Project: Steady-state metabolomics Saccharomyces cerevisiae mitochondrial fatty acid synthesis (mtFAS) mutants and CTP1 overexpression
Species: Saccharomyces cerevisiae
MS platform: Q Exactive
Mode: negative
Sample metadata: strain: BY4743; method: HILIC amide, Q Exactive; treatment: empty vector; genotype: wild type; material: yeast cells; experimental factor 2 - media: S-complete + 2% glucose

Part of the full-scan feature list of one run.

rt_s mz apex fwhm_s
773 620.021 2.6e6 5
773 672.059 1.8e6 4
775 338.049 3.5e6 6
775 403.999 3.3e6 6
775 773.198 2.3e6 5
775 523.047 1.9e6 7
775 649.101 1.9e6 6
775 386.095 1.6e6 6
775 341.079 1.5e6 6
775 272.089 9.1e6 6
775 304.061 7.7e6 6
775 306.067 2.5e6 5
775 254.078 2.4e6 5
775 633.128 2.2e6 5
775 463.037 1.9e6 6
775 306.077 5.2e6 6
776 109.041 1.8e6 7
776 427.075 7.6e6 6
776 113.025 2.3e6 6
776 447.063 1.8e6 6
777 316.115 1.5e6 7
778 258.038 5.2e6 9
778 154.063 2.8e6 25
778 263.475 2.4e6 6
778 211.001 1.7e6 10
779 505.989 9.7e6 6
779 421.075 2.0e6 6
780 241.012 5.9e6 7
780 376.945 3.4e6 8
780 402.011 7.2e6 6
780 360.971 2.9e6 8
780 109.041 1.5e6 4
780 243.045 1.8e6 13
781 420.091 9.2e6 6
781 449.153 1.7e6 6
782 439.088 2.3e6 5
782 134.028 1.6e6 6
783 482.961 5.6e6 5
783 341.109 5.4e6 6
783 83.025 1.8e6 4
783 113.025 1.8e6 28
783 109.041 2.5e6 5
784 83.025 1.5e6 1
784 111.009 8.8e6 18
784 83.025 1.5e6 1
786 196.895 4.2e6 37
786 83.025 2.1e6 3
787 442.017 9.3e6 7
787 109.041 2.3e6 2
787 96.963 1.9e6 2
790 109.041 3.2e6 3
791 134.048 4.1e6 44
792 96.964 2.2e6 14
797 83.025 2.6e6 9
801 335.157 2.0e6 14
802 173.105 2.1e6 13
803 83.025 2.3e6 7
803 122.025 1.4e6 141
804 245.126 1.8e6 12
805 202.120 2.2e6 9
807 109.041 3.5e6 17
807 83.025 2.5e6 6
808 109.041 3.4e6 3
813 109.041 3.8e6 8
814 145.099 5.0e6 12
818 85.005 2.3e6 109
821 98.025 2.0e6 118
823 109.041 3.9e6 7
823 148.052 1.9e6 102
829 83.025 2.7e6 41
832 109.041 3.8e6 16
837 93.010 1.5e6 109
837 90.010 1.6e6 105
844 109.041 3.3e6 1
850 109.041 3.8e6 6
851 109.041 3.1e6 2
855 83.025 2.7e6 9
864 83.025 2.7e6 21
866 145.052 1.5e6 93
868 120.057 1.7e6 105
868 136.052 1.4e6 105
868 130.041 2.3e6 102
870 107.037 1.5e6 102
871 109.041 3.9e6 27
871 91.030 2.8e6 109
877 134.036 2.1e6 109
877 132.057 2.2e6 102
880 109.041 3.9e6 15
880 122.036 1.8e6 105
881 116.929 5.2e6 108
881 134.895 3.0e6 42
889 83.025 2.8e6 14
895 194.906 6.4e6 51
897 96.960 3.7e6 20
898 132.031 1.7e6 6
901 175.061 3.4e6 29
901 294.083 1.5e6 21
902 133.015 1.7e6 5
903 407.076 1.8e6 12
904 327.065 2.7e6 12
905 405.129 1.8e6 16
906 96.970 4.5e6 12
910 96.970 4.7e6 3
910 192.023 1.4e6 20
912 78.959 3.7e6 1
912 111.009 8.8e6 20
914 96.970 5.2e6 2
916 101.025 2.8e6 4
918 78.959 4.4e6 22
919 145.103 1.9e6 1
919 101.025 3.7e6 17
919 247.130 2.5e6 13
920 619.305 2.9e6 12
920 173.111 2.3e6 13
920 289.141 1.9e6 12
920 161.046 3.1e6 19
920 130.088 1.6e6 6
920 96.970 6.7e6 7
921 348.220 1.4e6 9
921 174.102 3.8e6 11
922 145.105 5.5e6 4
922 369.198 3.9e6 12
922 271.130 1.4e6 11
923 469.204 4.6e6 26
923 445.193 3.2e6 14
923 695.440 3.0e6 8
923 385.172 2.9e6 11
924 145.094 9.4e6 4
924 145.093 7.3e6 10
924 271.081 3.2e6 14
924 154.063 5.7e6 10
925 114.056 1.5e6 12
925 147.103 3.5e6 5
927 485.247 1.5e6 8
927 147.105 1.4e6 3
927 173.094 3.4e6 12
928 146.096 6.6e6 13
928 145.089 1.5e6 10
928 145.108 3.2e6 4
928 145.110 1.6e6 6
929 111.009 1.8e6 10
930 145.093 4.6e6 7
931 145.094 4.7e6 6
932 111.009 1.9e6 2
932 226.083 1.9e6 20
932 316.115 2.5e6 23
933 132.031 2.6e6 20
933 134.048 2.4e6 29
933 111.009 2.2e6 1
933 118.051 1.5e6 29
935 146.046 2.0e6 26
935 133.015 1.9e6 27
936 111.009 3.1e6 3
938 96.970 4.8e6 11
939 111.009 3.9e6 3
939 130.088 2.1e6 26
940 116.929 3.1e6 2
943 132.031 2.0e6 2
944 111.009 4.8e6 6
944 132.031 1.7e6 2
945 78.959 3.1e6 3
947 111.009 5.6e6 4
947 78.959 3.6e6 2
948 128.036 2.8e6 97
949 75.009 2.2e6 1
950 134.048 2.3e6 39
950 111.009 6.1e6 3
952 75.009 2.2e6 1
953 98.025 1.8e6 1
953 96.960 1.6e6 13
956 75.009 2.7e6 1
957 133.015 1.9e6 7
959 75.009 2.4e6 1
959 96.970 3.6e6 1
960 75.009 2.3e6 1
961 96.970 3.7e6 6
961 96.960 1.5e6 7
961 75.009 2.0e6 1
963 75.009 3.9e6 1
963 96.961 1.6e6 12
965 75.009 2.1e6 1
966 96.970 3.4e6 8
968 75.009 3.2e6 1
970 75.009 3.3e6 2
970 98.025 1.9e6 2
975 75.009 2.5e6 1
976 96.970 3.0e6 9
976 116.929 6.7e6 4
976 134.895 3.5e6 2
976 272.883 2.0e6 4
976 195.906 1.6e6 2
977 75.009 3.6e6 1
980 75.009 2.6e6 1
981 75.009 2.5e6 1
982 75.009 3.2e6 1
983 191.020 7.7e6 2
983 111.009 3.3e6 2
985 75.009 3.0e6 1
985 98.025 1.7e6 3
987 194.906 7.1e6 3
987 96.970 2.7e6 6
988 78.959 2.6e6 8
989 134.895 2.1e6 3
990 272.883 1.7e6 8
991 75.009 3.3e6 1
993 75.009 2.1e6 1
994 191.020 7.2e6 5
995 98.025 1.6e6 3
995 134.895 3.8e6 5
995 272.883 2.1e6 5
995 175.061 1.7e6 5
995 236.953 1.5e6 5
996 75.009 3.0e6 1
997 116.929 6.8e6 10
998 191.020 6.4e6 3
998 134.895 3.1e6 3
998 272.883 2.0e6 8
998 195.906 1.6e6 7
998 175.061 1.4e6 7
1000 75.009 3.0e6 1
1002 75.009 2.9e6 1
1004 75.009 2.6e6 1
1005 75.009 2.7e6 1
1007 175.061 1.5e6 3
1007 75.009 2.2e6 2
1009 75.009 2.8e6 1
1010 75.009 3.5e6 1
1010 98.025 2.0e6 3
1013 75.009 3.2e6 1
1014 191.020 5.9e6 7
1014 134.895 3.6e6 6
1014 96.970 2.4e6 6
1014 272.883 2.3e6 17
1014 195.906 1.7e6 17
1016 75.009 2.9e6 4
1021 75.009 2.3e6 1
1022 78.959 2.0e6 3
1024 96.970 2.4e6 17
1025 78.959 1.9e6 3
1026 75.009 2.6e6 2
1026 98.025 1.6e6 2
1029 75.009 2.9e6 1
1031 75.009 2.5e6 1
1033 111.009 2.0e6 3
1035 78.959 2.0e6 11
1036 75.009 3.1e6 2
1037 191.020 4.5e6 3
1037 111.009 1.9e6 3
1039 75.009 2.8e6 3
1042 78.959 2.0e6 5
1043 134.895 2.8e6 4
1043 111.009 1.9e6 8
1043 195.906 1.8e6 4
1045 96.970 2.3e6 6
1048 75.009 2.6e6 2
1050 78.959 2.0e6 5
1051 75.009 2.4e6 1
1052 96.970 2.2e6 8
1058 98.025 1.5e6 3
1059 78.959 1.9e6 9
1059 75.009 3.0e6 2
1062 96.970 2.1e6 7
1063 75.009 2.3e6 1
1068 96.970 2.0e6 6
1069 75.009 3.0e6 2
1072 78.959 1.8e6 8
1073 75.009 2.4e6 1
1078 75.009 3.2e6 1
1080 96.970 1.9e6 16
1081 75.009 2.5e6 1
1082 78.959 1.7e6 2
1083 75.009 3.0e6 2
1087 78.959 1.6e6 5
1089 75.009 3.3e6 3
1095 96.970 1.8e6 6
1096 75.009 3.0e6 5
1101 75.009 2.7e6 4
1101 78.959 1.6e6 2
1104 78.959 1.5e6 3
1106 75.009 3.1e6 2
1106 116.929 5.6e6 1
1107 78.959 1.5e6 4
1112 75.009 2.4e6 2
1119 96.970 1.6e6 7
1124 96.970 1.5e6 5
1127 75.009 2.4e6 3
1130 96.970 1.5e6 25
1136 75.009 1.6e6 2
1144 75.009 1.6e6 2
1154 75.009 1.7e6 7
1162 75.009 1.5e6 2
1166 116.929 7.5e6 1
1166 96.960 1.5e6 2
1174 75.009 1.8e6 2
1180 75.009 2.4e6 4
1185 75.009 1.5e6 2
1188 75.009 1.8e6 4
1195 75.009 1.5e6 2
